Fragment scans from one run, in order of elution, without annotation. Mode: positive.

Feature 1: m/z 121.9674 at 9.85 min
95.0860 (11), 121.9671 (100)

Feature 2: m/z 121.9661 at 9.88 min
81.0609 (10), 106.9810 (16), 121.9673 (100)

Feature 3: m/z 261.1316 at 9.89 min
90.9787 (15), 91.9807 (5), 161.1080 (5), 171.0797 (3), 174.1275 (3), 204.1348 (3), 206.1217 (4), 217.0740 (5), 232.1135 (5), 259.0978 (3), 261.1316 (100)

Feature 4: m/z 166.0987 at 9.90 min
83.0590 (3), 84.0463 (3), 122.0729 (3), 124.0211 (4), 124.0888 (61), 125.0743 (4), 125.1025 (3), 140.8950 (3), 148.0916 (5), 166.0990 (100)

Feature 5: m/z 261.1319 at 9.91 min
90.9787 (17), 126.0279 (4), 137.0974 (3), 149.0778 (5), 161.0791 (6), 193.0451 (3), 219.1304 (7), 222.0993 (5), 261.1308 (100)

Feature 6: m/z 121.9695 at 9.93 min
121.9686 (83), 122.0742 (39), 122.1000 (100)

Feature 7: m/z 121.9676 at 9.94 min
121.0742 (30), 121.9674 (100), 122.0929 (18)

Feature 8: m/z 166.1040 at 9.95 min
124.0889 (100), 125.0723 (7), 125.0890 (7), 148.0898 (6)

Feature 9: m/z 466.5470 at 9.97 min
122.9324 (39), 148.0075 (44), 158.9614 (100), 163.0024 (64), 228.9723 (36), 233.0216 (40), 239.1501 (69), 252.0114 (36), 257.1946 (43), 262.0725 (40), 275.0098 (37), 311.0132 (33), 320.0511 (39), 332.7996 (34), 397.9622 (36), 406.3219 (33), 464.3154 (33), 464.5169 (80)

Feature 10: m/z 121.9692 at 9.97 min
121.0742 (14), 121.9689 (100), 122.0754 (47), 122.0988 (55)

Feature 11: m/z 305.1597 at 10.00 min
87.9794 (3), 88.0786 (3), 91.0572 (6), 151.0115 (6), 168.0406 (8), 170.0359 (3), 171.0323 (4), 172.8600 (5), 185.1141 (3), 189.1126 (3), 190.0092 (5), 192.1756 (3), 205.1084 (4), 212.2425 (8), 236.9986 (6), 259.0049 (4), 303.1283 (3), 305.1555 (100)

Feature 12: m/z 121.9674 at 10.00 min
82.0676 (18), 121.9675 (100)

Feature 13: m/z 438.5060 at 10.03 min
80.9520 (2), 82.9455 (2), 94.0273 (3), 98.9849 (2), 104.0108 (3), 147.0215 (3), 152.0065 (3), 156.9889 (2), 178.9686 (2), 184.8886 (2), 204.9872 (3), 233.0242 (5), 294.9344 (2), 301.0656 (2), 379.1963 (2), 421.3382 (2), 423.3287 (3), 438.5033 (100)

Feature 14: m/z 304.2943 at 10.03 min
87.9775 (14), 90.9811 (21), 93.0698 (12), 106.0173 (19), 147.0148 (35), 155.9684 (12), 165.1212 (15), 167.0093 (12), 168.0387 (26), 169.0343 (42), 170.0297 (15), 201.0919 (15), 212.2359 (34), 240.0383 (12), 247.2441 (10), 258.0067 (10), 287.0947 (14), 304.2958 (100)

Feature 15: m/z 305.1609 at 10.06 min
80.9539 (4), 91.0567 (3), 92.0619 (4), 156.0844 (4), 168.0406 (11), 170.0271 (4), 190.0220 (12), 212.2410 (8), 213.2442 (2), 215.0017 (3), 259.0173 (3), 269.3003 (3), 269.8209 (3), 303.1386 (5), 303.1848 (3), 305.1580 (100)

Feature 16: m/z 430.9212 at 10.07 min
90.9801 (10), 135.0030 (6), 158.9600 (12), 184.8870 (6), 190.0176 (10), 226.7900 (9), 226.9533 (100), 227.9580 (7), 231.0634 (8), 233.0268 (6), 243.1918 (7), 258.8921 (8), 427.2878 (6), 428.1663 (6), 428.3356 (6), 429.2526 (16), 429.2817 (34), 429.3182 (19)

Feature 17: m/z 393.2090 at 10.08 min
82.9464 (6), 87.9782 (8), 90.9792 (36), 136.9436 (9), 158.9660 (12), 175.0229 (9), 190.0232 (7), 190.9051 (7), 216.9212 (8), 226.9535 (35), 267.0569 (7), 327.0075 (12), 333.2049 (7), 354.9717 (6), 391.1984 (19), 393.2108 (100)

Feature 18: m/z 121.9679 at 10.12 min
121.0753 (16), 121.1039 (8), 121.9463 (9), 121.9683 (100), 122.0610 (11), 122.1003 (17)

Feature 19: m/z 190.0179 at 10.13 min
87.0231 (8), 87.9796 (56), 104.0115 (100), 145.0618 (9), 147.0168 (47), 148.0923 (6), 165.9413 (5), 168.1410 (9)

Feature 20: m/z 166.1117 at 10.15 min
83.0624 (18), 84.0642 (7), 124.0886 (100), 125.0850 (10), 148.0762 (4)

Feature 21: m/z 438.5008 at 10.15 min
98.9864 (2), 129.9846 (2), 147.0008 (3), 147.9791 (2), 155.9643 (2), 175.0365 (2), 209.0393 (2), 214.2281 (3), 226.9575 (2), 233.0286 (9), 249.1147 (2), 258.1266 (3), 283.0353 (2), 303.0266 (2), 325.9976 (4), 368.7767 (5), 369.1701 (2), 438.5053 (100)

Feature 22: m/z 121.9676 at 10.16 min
95.0628 (11), 121.9680 (100)

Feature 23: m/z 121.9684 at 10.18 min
94.8942 (16), 121.9659 (100)

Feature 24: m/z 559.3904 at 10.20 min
99.0802 (6), 124.0891 (7), 180.1112 (7), 211.0893 (7), 226.8835 (7), 226.9561 (9), 254.9764 (7), 287.9987 (6), 323.9647 (7), 372.9941 (9), 411.9845 (6), 416.2348 (6), 422.9948 (6), 490.9543 (11), 502.4871 (6), 556.3199 (7), 557.4310 (14), 559.3843 (100)

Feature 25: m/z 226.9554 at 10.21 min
90.9789 (100), 124.0891 (7), 158.9672 (32), 184.0327 (6)

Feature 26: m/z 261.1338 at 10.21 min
90.9797 (8), 126.0307 (14), 159.0335 (6), 188.0691 (5), 261.1312 (100)

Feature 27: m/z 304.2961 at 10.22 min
80.9509 (19), 87.9847 (14), 90.9784 (14), 91.0585 (100), 92.0607 (11), 104.9927 (15), 152.0063 (13), 155.9725 (15), 162.9049 (11), 163.0003 (10), 163.0670 (28), 168.0412 (39), 177.1116 (13), 189.0659 (13), 190.0231 (68), 191.0202 (19), 212.2454 (24), 258.0107 (14)

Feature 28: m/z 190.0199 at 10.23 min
87.0188 (6), 87.9784 (30), 104.0089 (100), 104.0488 (12), 105.0043 (18), 122.0181 (5), 125.0337 (4), 147.0154 (14), 147.0502 (8), 165.9506 (15), 165.9861 (5), 188.1207 (4)

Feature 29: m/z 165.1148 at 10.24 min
83.0626 (6), 105.0688 (7), 123.0825 (5), 124.0891 (100), 125.0839 (9), 148.0870 (16), 148.1149 (8), 165.1147 (77)

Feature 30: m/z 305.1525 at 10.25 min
87.9795 (57), 91.0578 (68), 123.1203 (27), 124.0882 (19), 151.0124 (59), 168.0414 (88), 170.0312 (100), 171.9976 (20), 184.2130 (20), 185.1193 (20), 190.0206 (66), 212.2420 (33), 219.1162 (20), 221.1060 (18), 230.1407 (20), 258.0085 (22), 296.1333 (25), 302.3216 (31)

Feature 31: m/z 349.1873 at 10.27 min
166.9967 (3), 211.0319 (2), 304.0838 (5), 328.3400 (5), 332.7227 (2), 347.1628 (5), 347.1859 (5), 349.1850 (100)

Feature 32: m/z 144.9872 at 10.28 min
121.9670 (100), 131.9622 (19), 144.9839 (37)

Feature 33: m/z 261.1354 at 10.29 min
90.9802 (15), 126.0337 (7), 133.9865 (5), 134.0164 (3), 146.0744 (5), 152.1902 (3), 171.9990 (5), 191.9227 (3), 203.1188 (4), 216.1234 (5), 217.1000 (4), 218.1072 (3), 222.9747 (4), 238.0068 (5), 242.2318 (3), 259.1223 (3), 261.1322 (100)

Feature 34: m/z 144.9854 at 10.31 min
121.9678 (100), 123.9669 (4), 131.9638 (31), 144.9845 (43)

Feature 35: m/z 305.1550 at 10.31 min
91.0554 (9), 104.0113 (4), 137.0342 (2), 151.0135 (3), 155.9658 (4), 162.9911 (3), 168.0358 (7), 170.0337 (11), 171.9954 (3), 180.0664 (3), 190.0218 (9), 212.2390 (2), 213.2392 (4), 237.0485 (3), 247.0987 (2), 247.1221 (3), 305.1558 (100)

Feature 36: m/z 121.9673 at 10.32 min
80.9437 (9), 121.9671 (100)

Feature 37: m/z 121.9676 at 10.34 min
121.1056 (13), 121.9673 (100), 122.0970 (19)

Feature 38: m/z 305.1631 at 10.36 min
87.9805 (13), 91.0579 (14), 104.0110 (34), 105.0031 (28), 155.9548 (20), 164.0856 (14), 168.0347 (12), 190.0189 (59), 205.1731 (19), 212.2375 (100), 235.0907 (15), 258.0055 (35), 258.1458 (18), 303.1382 (32)

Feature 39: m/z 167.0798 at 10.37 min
84.0462 (5), 85.0471 (7), 99.0920 (9), 108.0465 (7), 124.0885 (100), 125.0869 (32), 126.0599 (5), 126.0797 (7), 127.0116 (6), 149.1124 (8), 167.0809 (19)

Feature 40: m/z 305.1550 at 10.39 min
91.0560 (8), 104.0122 (8), 128.9571 (3), 168.0394 (12), 169.0401 (5), 170.0358 (2), 174.0285 (3), 190.0238 (7), 191.0158 (3), 212.2369 (9), 213.2431 (3), 256.9969 (3), 258.0047 (2), 289.1266 (2), 302.1080 (3), 303.1403 (12), 303.2273 (3), 305.1561 (100)

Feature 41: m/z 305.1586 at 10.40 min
82.0298 (4), 87.9760 (3), 91.0577 (10), 104.0105 (9), 105.0114 (2), 109.0062 (4), 137.0051 (4), 147.0149 (4), 152.0071 (5), 168.0378 (12), 169.0077 (5), 170.0317 (3), 190.0211 (8), 212.2363 (15), 241.9990 (2), 257.9955 (5), 276.1001 (4), 305.1571 (100)

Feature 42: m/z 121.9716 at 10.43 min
83.0632 (7), 121.9697 (100)

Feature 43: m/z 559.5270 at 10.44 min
90.9780 (91), 105.0725 (38), 111.0912 (45), 158.9659 (45), 171.9119 (43), 205.9700 (42), 216.9210 (65), 226.9556 (74), 233.0291 (82), 252.0493 (48), 328.9739 (51), 335.2035 (40), 352.8929 (42), 432.2000 (46), 492.9853 (40), 554.8627 (42), 556.4167 (58), 557.4143 (100)

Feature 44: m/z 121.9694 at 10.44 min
83.0624 (6), 121.9683 (100)

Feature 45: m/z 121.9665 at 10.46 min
79.0392 (10), 108.9453 (7), 121.9683 (100)

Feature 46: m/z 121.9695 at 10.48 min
82.0656 (10), 103.9521 (14), 121.9672 (100)

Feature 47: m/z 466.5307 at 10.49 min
87.9805 (2), 90.9793 (3), 162.9961 (2), 218.9705 (2), 226.9524 (2), 233.0293 (2), 239.1509 (3), 242.2798 (2), 258.0082 (2), 287.0206 (2), 298.9740 (2), 354.9803 (2), 389.1756 (3), 407.2096 (2), 421.3410 (2), 445.0860 (2), 464.5089 (3), 466.5338 (100)

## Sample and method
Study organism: Homo sapiens
Mass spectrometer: maXis
Study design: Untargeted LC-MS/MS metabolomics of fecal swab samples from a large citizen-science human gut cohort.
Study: AmericanGut3K dataset
